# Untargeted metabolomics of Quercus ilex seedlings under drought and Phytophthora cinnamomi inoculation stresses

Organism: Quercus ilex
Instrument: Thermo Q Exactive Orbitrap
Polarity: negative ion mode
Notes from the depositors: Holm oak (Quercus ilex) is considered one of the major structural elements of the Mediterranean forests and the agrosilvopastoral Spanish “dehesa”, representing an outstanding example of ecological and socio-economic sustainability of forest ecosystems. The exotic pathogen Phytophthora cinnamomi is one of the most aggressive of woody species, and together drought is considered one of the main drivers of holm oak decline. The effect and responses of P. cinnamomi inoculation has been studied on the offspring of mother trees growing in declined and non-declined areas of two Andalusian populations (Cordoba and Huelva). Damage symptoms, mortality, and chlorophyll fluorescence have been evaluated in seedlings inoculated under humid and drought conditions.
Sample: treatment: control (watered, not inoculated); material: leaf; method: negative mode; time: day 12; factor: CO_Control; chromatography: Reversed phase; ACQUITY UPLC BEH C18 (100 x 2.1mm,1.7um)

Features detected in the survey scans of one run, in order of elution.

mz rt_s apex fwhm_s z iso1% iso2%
395.1920 304 3.6e6 3 1 21 -
130.9440 304 2.3e6 7 - - -
463.1801 304 1.2e6 3 1 22 -
429.1529 304 3.6e6 3 1 19 30
361.1503 304 1.8e6 3 1 19 -
765.2819 304 1.6e6 2 1 46 11
379.1142 304 1.3e6 3 1 18 -
161.0243 304 1.2e6 3 - - -
456.1719 304 1.0e6 3 1 28 -
525.1279 304 9.2e5 2 1 32 -
215.0924 304 3.3e6 3 1 11 -
469.0750 304 2.8e6 3 1 19 -
511.1428 305 9.5e5 3 1 29 -
527.2341 305 3.1e6 5 1 28 -
757.2920 305 2.8e6 2 1 50 -
591.1504 306 8.7e6 3 1 34 8
199.0974 306 6.5e6 3 1 10 -
448.1820 306 4.2e6 3 1 17 4
503.1225 306 3.5e6 3 1 31 7
517.1377 306 3.4e6 3 1 32 8
385.1864 306 2.9e6 3 1 24 -
601.2135 306 2.7e6 3 1 34 10
551.1506 306 2.4e6 3 1 23 -
555.2076 306 2.3e6 2 1 26 -
484.1035 306 1.2e6 3 1 45 -
420.0932 306 1.1e6 3 1 31 -
497.1693 306 1.1e6 3 1 36 -
113.9887 307 7.3e6 4 - - -
451.2183 307 6.1e6 3 1 21 5
519.2054 307 1.5e6 2 1 25 -
537.1971 307 1.0e6 3 1 28 -
91.0036 307 5.7e6 118 - - -
485.1876 307 1.7e6 3 1 24 -
539.2339 307 1.3e6 4 1 27 -
561.1393 307 8.4e5 2 1 30 -
433.1137 307 6.8e6 3 1 24 -
479.1192 307 1.0e6 3 1 28 -
225.1131 308 3.7e6 3 1 12 -
365.1814 308 1.6e6 3 1 18 -
493.1346 308 8.8e5 5 1 24 -
553.1922 308 1.1e6 3 1 29 -
495.1509 308 9.1e5 3 - - -
112.9816 308 2.1e6 5 - - -
529.1534 309 7.5e6 3 1 23 5
206.0821 309 5.7e6 3 1 13 -
513.1374 309 3.6e6 3 1 21 6
627.2291 309 3.2e6 3 1 32 6
451.1376 309 1.8e6 3 1 21 32
415.1596 309 8.5e5 3 1 26 -
435.1295 309 5.3e6 3 1 23 5
563.2340 309 4.2e6 3 1 28 6
631.2219 309 1.9e6 3 1 27 -
517.2279 309 1.6e6 2 1 24 -
581.2230 309 1.5e6 3 1 35 -
347.1707 309 1.1e6 3 1 20 -
453.1013 309 2.1e6 3 1 22 -
483.0909 309 1.3e6 3 1 20 -
495.2083 310 2.7e6 5 1 27 -
78.9590 310 2.6e6 4 - - -
470.9864 310 2.2e6 3 1 18 66
445.1348 310 2.1e6 3 1 21 -
356.9936 310 1.6e6 3 1 19 57
433.2079 310 3.0e6 3 1 23 -
503.2111 310 2.2e6 3 1 21 -
110.9757 310 2.0e6 17 - - -
415.1122 310 1.9e6 2 1 18 -
527.2339 310 1.7e6 3 1 25 -
579.0963 310 1.0e6 3 1 27 -
501.1962 310 8.7e5 3 1 35 -
301.1191 310 6.6e6 3 1 17 -
465.1035 310 3.7e6 3 1 26 6
441.1611 310 2.8e6 3 1 19 -
435.2233 310 6.4e6 3 1 21 5
201.1131 310 2.0e6 3 1 12 -
182.0820 310 1.5e6 3 1 9 -
521.1769 311 4.3e6 3 1 26 -
417.1400 311 2.5e6 3 1 17 -
167.0348 311 1.2e6 4 - - -
375.1657 311 1.2e6 4 1 16 -
441.0825 311 1.0e6 3 1 29 -
216.9282 311 1.0e6 21 - - -
267.0848 311 4.4e6 3 1 12 -
497.1299 311 1.8e6 3 1 28 -
335.0721 311 1.2e6 3 1 18 -
125.0970 311 1.0e6 3 - - -
373.1500 311 9.4e5 3 1 27 -
625.1410 311 9.1e5 5 1 35 -
137.0970 311 9.0e5 3 - - -
451.1242 312 1.0e6 3 1 25 -
621.2009 312 3.3e6 3 1 27 8
417.0437 312 3.3e6 3 1 19 -
395.1921 312 2.2e6 3 1 18 -
345.1548 312 1.4e6 3 1 16 -
565.1172 312 1.3e6 3 1 23 -
605.1851 312 1.2e6 3 1 25 -
463.1468 312 1.0e6 3 1 23 -
543.1845 312 9.9e5 3 1 24 35
303.0508 312 5.2e6 3 1 17 -
78.9590 312 2.8e6 5 - - -
507.2077 312 2.1e6 3 1 26 -
391.1608 312 1.3e6 6 1 22 -
363.1196 313 8.8e6 3 1 19 4
391.1033 313 1.7e6 4 1 21 -
165.0555 313 1.6e6 3 1 13 -
477.1120 313 1.1e6 3 1 33 -
403.1607 313 5.0e6 3 1 21 2
377.1814 313 1.6e6 3 1 22 -
471.1482 313 1.2e6 3 1 21 -
581.2232 313 1.1e6 3 1 31 -
307.1033 313 1.1e6 3 1 16 -
535.2028 313 1.0e6 3 1 25 -
627.2290 313 1.0e6 3 - - -
394.1796 313 1.5e6 3 - - -
443.0594 313 9.6e5 3 - - -
471.0543 314 2.3e6 3 1 27 -
403.0670 314 1.7e6 3 1 24 -
113.9887 314 6.4e6 2 - - -
357.0613 314 4.4e6 3 1 21 4
163.0400 314 9.3e6 3 1 11 -
409.1350 314 4.7e6 3 1 19 4
549.1722 314 1.6e6 2 1 25 -
119.0501 314 1.2e6 3 - - -
413.1451 314 1.1e6 3 1 22 -
355.0457 314 9.6e5 3 1 19 -
433.1137 315 6.6e6 3 1 23 4
441.1611 315 3.3e6 3 1 18 -
259.1661 315 2.1e6 3 1 14 -
231.0273 315 1.1e6 3 1 15 -
271.1162 315 1.7e6 3 1 14 -
361.1402 315 9.7e5 3 1 25 -
284.0351 316 1.4e6 3 1 11 -
301.1055 316 9.9e5 3 - - -
186.1134 316 4.1e6 3 1 13 -
130.9440 316 2.7e6 13 - - -
427.1818 316 1.2e6 3 - - -
393.1557 317 2.0e6 5 1 26 -
273.0979 317 1.2e6 6 1 13 -
175.0246 317 5.4e6 6 1 7 -
449.1087 317 1.5e6 3 1 19 -
269.1005 317 1.1e6 3 1 14 -
483.1119 317 1.1e6 3 1 19 -
585.2186 317 8.8e5 3 1 37 -
387.0907 317 7.8e6 3 1 17 2
363.1658 317 1.1e6 6 1 20 -
483.1635 318 3.8e6 3 1 18 -
421.1629 318 2.5e6 3 1 19 27
541.2498 318 1.4e6 3 1 26 -
547.0702 318 2.5e6 3 1 25 6
112.9822 318 2.3e6 4 - - -
605.1855 318 2.0e6 3 1 26 -
593.0757 318 1.5e6 3 1 28 -
589.1685 318 1.3e6 3 1 28 -
491.1923 318 9.7e5 3 1 35 -
481.1347 318 9.1e5 3 1 26 -
517.1377 318 9.0e5 2 1 32 -
477.0673 318 2.1e6 4 1 25 -
477.1400 318 2.0e6 3 1 25 -
547.1568 318 8.8e5 3 1 31 -
521.1770 319 5.0e6 4 1 30 8
577.0598 319 1.6e6 3 1 23 -
591.1328 319 1.0e6 2 1 30 -
433.2082 319 7.1e6 3 1 22 4
113.9887 319 6.8e6 2 - - -
501.1963 319 2.9e6 3 1 21 -
407.1345 319 1.5e6 3 1 25 -
315.0720 319 1.1e6 3 1 19 -
363.1295 320 1.5e6 3 1 19 -
495.2080 320 9.9e5 3 1 21 -
379.1972 320 8.7e5 3 - - -
433.1136 320 6.9e6 3 1 23 4
130.9440 320 4.8e6 3 - - -
567.2079 320 4.1e6 3 1 32 7
259.1104 321 6.2e6 3 1 13 32
321.1105 321 4.7e6 3 1 12 -
117.9286 321 2.9e6 30 1 9 -
414.0617 321 2.2e6 3 1 18 -
529.1533 321 1.1e6 3 1 29 -
579.1928 321 9.2e5 3 1 25 -
368.1346 321 9.0e5 3 - - -
409.1355 321 8.9e5 3 - - -
521.2018 321 8.9e5 3 1 25 -
549.1722 321 7.9e6 3 1 28 7
597.2186 321 6.6e6 2 1 36 8
164.9568 321 6.3e6 28 - - -
377.1814 321 5.7e6 5 1 20 -
461.1664 321 5.6e6 3 1 24 -
78.9590 321 3.0e6 7 - - -
551.2125 321 2.0e6 3 1 36 -
537.1586 321 1.8e6 3 1 20 -
114.9339 321 1.4e6 5 - - -
413.1451 321 1.2e6 3 1 19 -
627.2288 321 9.7e5 5 1 36 -
449.2026 321 9.2e5 6 1 19 -
553.1747 322 3.1e6 3 1 20 7
433.1713 322 2.6e6 2 1 22 -
387.1658 322 1.8e6 2 1 18 -
513.1606 322 1.1e6 3 1 20 -
879.2139 322 1.0e6 3 1 68 16
449.0725 322 1.0e6 3 1 23 -
403.1606 323 3.7e6 3 1 23 -
